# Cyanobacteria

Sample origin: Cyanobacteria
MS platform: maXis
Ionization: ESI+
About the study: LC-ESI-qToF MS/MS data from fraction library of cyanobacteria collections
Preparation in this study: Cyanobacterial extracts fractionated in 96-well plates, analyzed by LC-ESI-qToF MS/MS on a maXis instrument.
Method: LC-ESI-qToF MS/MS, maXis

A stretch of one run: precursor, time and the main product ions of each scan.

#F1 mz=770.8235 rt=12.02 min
[135.960]=7
[159.043]=15
[217.029]=5
[227.062]=100
[265.271]=6
[266.095]=10
[289.246]=6
[295.084]=10
[320.222]=6
[363.100]=28
[417.217]=7
[431.125]=24
[449.295]=6
[471.293]=9
[473.301]=16
[497.180]=7
[499.145]=34
[522.840]=7
[529.398]=11
[532.236]=8
[549.379]=6
[567.171]=28
[635.183]=35
[646.526]=6
[703.195]=24
[704.212]=7
[735.196]=6
[745.187]=6

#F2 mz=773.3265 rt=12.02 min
[91.019]=10
[130.058]=8
[159.040]=35
[161.041]=9
[227.062]=100
[228.066]=22
[345.330]=16
[361.119]=14
[363.105]=18
[405.114]=8
[410.384]=10
[417.212]=39
[418.222]=11
[431.122]=43
[473.304]=26
[493.281]=10
[494.808]=8
[499.143]=41
[500.143]=11
[500.226]=9
[505.225]=9
[525.744]=9
[529.386]=11
[567.167]=19
[567.243]=12
[635.185]=20
[636.160]=10
[658.736]=9

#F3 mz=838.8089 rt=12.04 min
[120.867]=6
[159.001]=15
[160.942]=6
[216.971]=10
[227.008]=100
[229.015]=6
[280.965]=6
[291.265]=6
[293.268]=6
[295.005]=15
[343.024]=6
[352.983]=7
[363.016]=44
[431.022]=21
[499.024]=14
[524.687]=6
[567.028]=36
[568.026]=12
[583.565]=7
[585.603]=8
[606.043]=6
[631.623]=6
[635.031]=15
[636.028]=9
[703.039]=18
[704.042]=9
[705.028]=7
[835.904]=6

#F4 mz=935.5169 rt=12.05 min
[51.072]=12
[106.973]=10
[159.000]=16
[164.183]=11
[189.134]=12
[227.007]=100
[251.023]=10
[352.978]=11
[363.016]=24
[364.025]=12
[431.017]=21
[437.219]=12
[499.031]=20
[503.368]=21
[520.398]=11
[548.384]=12
[571.395]=11
[607.400]=25
[607.500]=10
[607.633]=10
[613.387]=11
[635.027]=18
[665.595]=11
[693.458]=26
[703.023]=15
[704.054]=11
[771.037]=15
[867.289]=11

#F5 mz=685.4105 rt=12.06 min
[158.962]=13
[163.147]=14
[213.112]=13
[216.104]=12
[226.950]=66
[243.952]=13
[294.948]=21
[311.931]=13
[318.698]=12
[389.187]=13
[430.089]=21
[430.918]=24
[457.033]=15
[471.964]=16
[476.772]=13
[494.211]=12
[494.556]=18
[514.868]=12
[522.642]=12
[600.296]=14
[614.333]=18
[634.873]=17
[644.484]=13
[650.929]=13
[664.465]=16
[682.639]=14
[683.434]=100
[683.630]=12

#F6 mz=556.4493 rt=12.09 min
[201.002]=55
[227.007]=63
[244.162]=45
[266.036]=57
[352.976]=82
[354.973]=45
[363.382]=43
[423.169]=52
[431.014]=49
[472.350]=40
[483.665]=47
[499.010]=45
[509.671]=39
[516.624]=40
[522.686]=39
[535.713]=45
[547.936]=40
[553.532]=57
[553.764]=30
[554.000]=62
[554.037]=45
[554.514]=100
[554.695]=38

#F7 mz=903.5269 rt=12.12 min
[159.044]=10
[217.032]=14
[227.064]=100
[241.299]=13
[243.238]=9
[244.289]=9
[245.220]=10
[295.089]=13
[363.107]=15
[431.130]=17
[458.059]=9
[521.509]=9
[525.630]=9
[537.522]=10
[539.541]=15
[567.173]=13
[575.546]=13
[635.196]=18
[635.309]=11
[685.793]=11
[703.224]=30
[771.237]=32
[810.958]=11
[827.915]=9
[839.273]=12
[885.987]=12
[886.994]=21
[901.998]=12

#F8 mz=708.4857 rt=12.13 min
[383.236]=6
[439.313]=21
[440.316]=8
[495.390]=100
[496.392]=28
[497.400]=5
[551.466]=67
[552.469]=27
[553.474]=5
[607.542]=15
[608.545]=6
[663.619]=67
[664.623]=35
[665.625]=8

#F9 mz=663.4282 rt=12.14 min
[134.147]=9
[147.154]=8
[159.004]=13
[214.169]=8
[227.009]=29
[243.002]=9
[327.158]=12
[363.016]=22
[363.276]=8
[383.234]=18
[439.314]=89
[440.316]=31
[452.868]=10
[454.284]=8
[456.963]=8
[461.328]=9
[495.388]=100
[496.397]=45
[528.734]=10
[551.461]=25
[552.473]=13
[607.543]=28
[608.544]=18
[609.545]=14
[613.766]=8
[618.252]=8
[631.022]=8
[661.611]=22

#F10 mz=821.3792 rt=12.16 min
[135.095]=6
[156.134]=8
[157.084]=15
[158.966]=11
[160.118]=7
[161.113]=14
[162.117]=7
[164.125]=6
[226.951]=30
[226.999]=6
[232.076]=6
[251.088]=8
[325.072]=8
[378.898]=6
[412.911]=9
[419.758]=7
[485.301]=6
[524.834]=7
[545.426]=7
[566.895]=7
[568.895]=8
[657.366]=6
[685.431]=100
[685.518]=8
[686.436]=55
[687.445]=22
[754.452]=6
[819.556]=7

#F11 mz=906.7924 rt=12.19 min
[226.952]=100
[241.178]=14
[242.929]=13
[243.086]=20
[243.943]=14
[245.098]=15
[246.102]=13
[247.083]=11
[362.926]=41
[430.911]=18
[520.252]=13
[538.260]=11
[560.228]=15
[561.972]=11
[566.888]=15
[625.263]=11
[634.879]=22
[702.864]=27
[703.859]=11
[770.848]=25
[772.854]=13
[825.540]=22
[826.529]=19
[854.528]=11
[885.552]=33
[886.561]=19
[903.560]=42
[904.565]=43

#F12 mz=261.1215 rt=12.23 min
[138.029]=48
[160.809]=69
[162.170]=61
[179.080]=48
[181.076]=47
[189.075]=100
[190.177]=46
[259.150]=57
[259.275]=52

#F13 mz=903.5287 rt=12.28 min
[159.040]=21
[227.061]=100
[266.096]=11
[363.101]=39
[431.125]=41
[499.142]=32
[500.145]=12
[515.487]=12
[537.502]=11
[538.515]=16
[547.535]=16
[565.515]=18
[566.513]=15
[567.167]=30
[575.538]=13
[576.538]=16
[607.544]=20
[625.565]=17
[635.182]=52
[636.193]=12
[661.628]=15
[703.208]=36
[771.222]=51
[772.220]=10
[839.242]=25
[885.975]=31
[886.984]=32
[887.996]=19

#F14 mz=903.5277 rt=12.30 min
[159.040]=15
[227.061]=100
[363.102]=38
[431.121]=16
[499.146]=19
[520.496]=12
[537.510]=21
[538.520]=26
[547.534]=14
[565.522]=24
[567.161]=23
[575.540]=47
[576.551]=22
[581.552]=13
[606.576]=14
[607.553]=15
[608.553]=14
[625.573]=43
[626.571]=20
[635.176]=35
[661.620]=26
[703.200]=38
[771.220]=29
[825.930]=35
[826.927]=15
[885.976]=34
[886.979]=31
[902.018]=14

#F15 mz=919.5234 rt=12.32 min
[227.063]=16
[243.044]=5
[295.082]=4
[363.101]=6
[391.889]=4
[431.119]=5
[459.453]=6
[477.494]=4
[503.488]=7
[504.490]=10
[521.509]=6
[531.498]=10
[532.499]=7
[545.527]=5
[559.503]=23
[560.505]=7
[565.510]=7
[566.518]=4
[573.525]=5
[591.543]=100
[592.548]=25
[593.550]=12
[609.562]=4
[659.604]=22
[660.604]=7
[677.622]=26
[678.631]=17
[918.023]=14

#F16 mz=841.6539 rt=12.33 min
[155.179]=7
[159.038]=12
[227.062]=100
[229.059]=9
[291.326]=18
[295.079]=9
[295.104]=8
[363.103]=27
[364.105]=9
[431.123]=22
[432.123]=7
[477.119]=7
[496.816]=7
[499.149]=11
[503.491]=10
[549.744]=7
[560.780]=10
[565.173]=8
[565.513]=9
[567.162]=31
[585.735]=7
[599.615]=7
[635.183]=13
[703.197]=31
[711.460]=11
[743.951]=8
[771.219]=13
[840.082]=18

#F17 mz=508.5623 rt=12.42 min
[135.116]=38
[135.179]=33
[142.877]=32
[176.045]=32
[227.064]=87
[270.117]=41
[277.273]=48
[307.058]=33
[313.323]=36
[345.270]=30
[363.087]=35
[371.340]=31
[375.068]=43
[393.028]=44
[437.430]=29
[439.353]=54
[439.462]=35
[441.492]=32
[450.033]=38
[460.486]=31
[466.727]=100
[467.732]=38
[480.747]=46
[505.671]=35
[505.761]=45
[506.590]=31
[506.773]=29
[506.811]=96

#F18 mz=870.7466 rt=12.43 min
[159.037]=24
[160.046]=8
[198.070]=9
[227.061]=100
[228.069]=7
[254.018]=9
[257.092]=11
[359.386]=7
[363.099]=20
[431.126]=13
[479.186]=9
[491.037]=8
[492.472]=9
[499.108]=8
[541.168]=9
[567.162]=13
[587.760]=8
[595.215]=10
[603.730]=9
[626.157]=8
[635.168]=12
[661.788]=9
[703.188]=9
[735.422]=8
[803.701]=8
[814.136]=8
[867.071]=10
[868.128]=11

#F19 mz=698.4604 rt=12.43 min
[159.040]=13
[217.222]=8
[227.060]=100
[263.251]=11
[295.080]=15
[310.139]=8
[321.313]=8
[353.007]=9
[353.055]=7
[355.059]=7
[363.105]=20
[423.075]=7
[424.099]=8
[431.120]=63
[496.816]=8
[497.401]=7
[499.148]=14
[533.140]=7
[559.747]=15
[564.699]=7
[567.158]=37
[590.901]=7
[612.725]=7
[633.746]=6
[633.872]=8
[635.174]=26
[636.169]=7
[695.820]=8

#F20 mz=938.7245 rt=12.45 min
[227.062]=100
[243.054]=9
[266.085]=8
[313.380]=9
[363.105]=33
[431.123]=12
[465.442]=13
[489.443]=8
[499.142]=8
[501.161]=8
[566.561]=9
[567.167]=11
[585.523]=13
[591.546]=16
[597.073]=8
[635.188]=17
[685.630]=9
[685.818]=8
[699.615]=14
[700.145]=9
[700.631]=13
[703.213]=22
[805.207]=9
[875.025]=9
[906.280]=9
[911.946]=8
[924.989]=17
[935.326]=10

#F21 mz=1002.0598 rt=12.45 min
[159.042]=8
[227.060]=31
[228.063]=15
[243.050]=10
[318.092]=9
[321.010]=7
[355.240]=9
[363.097]=11
[394.289]=8
[431.127]=22
[466.759]=23
[478.460]=8
[480.737]=8
[481.547]=8
[509.817]=13
[522.847]=100
[522.898]=13
[523.853]=39
[524.864]=13
[525.858]=14
[635.184]=8
[668.150]=8
[697.440]=8
[703.225]=8
[765.801]=8
[771.220]=12
[800.974]=8
[887.203]=9

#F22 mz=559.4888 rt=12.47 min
[204.016]=47
[217.032]=95
[221.151]=35
[227.056]=68
[273.989]=37
[274.045]=35
[321.306]=43
[352.978]=36
[353.064]=100
[357.321]=48
[363.107]=59
[413.941]=43
[421.094]=68
[421.182]=44
[469.433]=36
[489.104]=32
[489.710]=37
[492.487]=35
[493.274]=35
[517.778]=35
[534.586]=41
[549.711]=35
[555.523]=34
[556.819]=35
[557.100]=34
[557.279]=35
[557.354]=37
[557.629]=35

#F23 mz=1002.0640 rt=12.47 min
[159.043]=7
[217.035]=7
[227.060]=36
[266.086]=8
[292.307]=8
[363.105]=7
[389.037]=7
[466.754]=15
[467.765]=10
[480.758]=8
[494.808]=8
[495.824]=6
[499.153]=7
[516.142]=7
[522.852]=100
[523.853]=47
[524.853]=8
[525.832]=9
[527.160]=7
[569.635]=8
[592.631]=8
[703.214]=9
[771.219]=10
[828.280]=6
[868.255]=8
[929.446]=7
[932.206]=7
[959.219]=7

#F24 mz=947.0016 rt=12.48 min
[123.153]=7
[159.042]=9
[227.061]=15
[266.086]=6
[285.274]=7
[299.329]=7
[301.351]=7
[405.099]=6
[417.778]=7
[429.512]=6
[431.125]=8
[466.760]=100
[467.761]=45
[468.781]=9
[480.683]=6
[480.745]=20
[491.127]=7
[658.905]=8
[700.601]=6
[701.621]=9
[704.699]=6
[706.894]=9
[771.202]=7
[814.229]=8
[848.251]=7
[869.241]=8
[889.020]=6
[916.226]=7

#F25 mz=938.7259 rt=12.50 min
[157.924]=11
[159.040]=35
[227.064]=100
[228.063]=9
[229.068]=9
[230.106]=10
[324.113]=9
[325.168]=11
[363.101]=39
[431.123]=14
[451.521]=9
[454.742]=9
[463.083]=9
[465.444]=11
[499.143]=34
[523.851]=12
[593.125]=10
[613.536]=9
[625.146]=9
[635.175]=30
[639.563]=14
[673.576]=11
[699.627]=19
[703.211]=15
[760.784]=9
[771.220]=17
[868.734]=10
[935.858]=11

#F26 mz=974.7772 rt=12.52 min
[158.959]=8
[226.943]=20
[294.929]=8
[327.281]=5
[362.911]=20
[430.896]=33
[466.514]=9
[467.515]=5
[494.545]=100
[495.463]=4
[495.551]=30
[496.544]=8
[498.881]=16
[566.860]=10
[702.832]=4
[770.818]=5
[771.808]=6
[838.804]=21
[906.812]=6
[907.815]=4
[943.784]=4

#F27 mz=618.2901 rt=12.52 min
[129.983]=8
[136.112]=8
[209.030]=8
[226.945]=11
[227.942]=8
[231.041]=9
[233.814]=8
[239.032]=9
[254.277]=13
[315.045]=77
[316.050]=32
[317.044]=39
[333.055]=27
[334.052]=14
[335.053]=16
[344.123]=8
[411.861]=9
[485.081]=11
[521.205]=67
[522.208]=43
[523.200]=51
[524.205]=10
[562.228]=13
[577.266]=100
[578.273]=19
[579.265]=49
[579.319]=8
[580.266]=11

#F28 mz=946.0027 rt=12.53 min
[158.960]=13
[226.944]=33
[227.951]=6
[265.957]=6
[298.959]=5
[301.200]=6
[333.223]=5
[352.883]=6
[362.908]=6
[371.138]=5
[412.298]=5
[420.866]=5
[430.900]=8
[456.293]=5
[463.193]=5
[466.518]=100
[467.521]=43
[468.522]=12
[480.487]=8
[534.243]=5
[640.213]=5
[675.549]=5
[701.272]=6
[804.610]=6
[806.802]=6
[813.316]=5
[815.304]=5
[942.516]=6
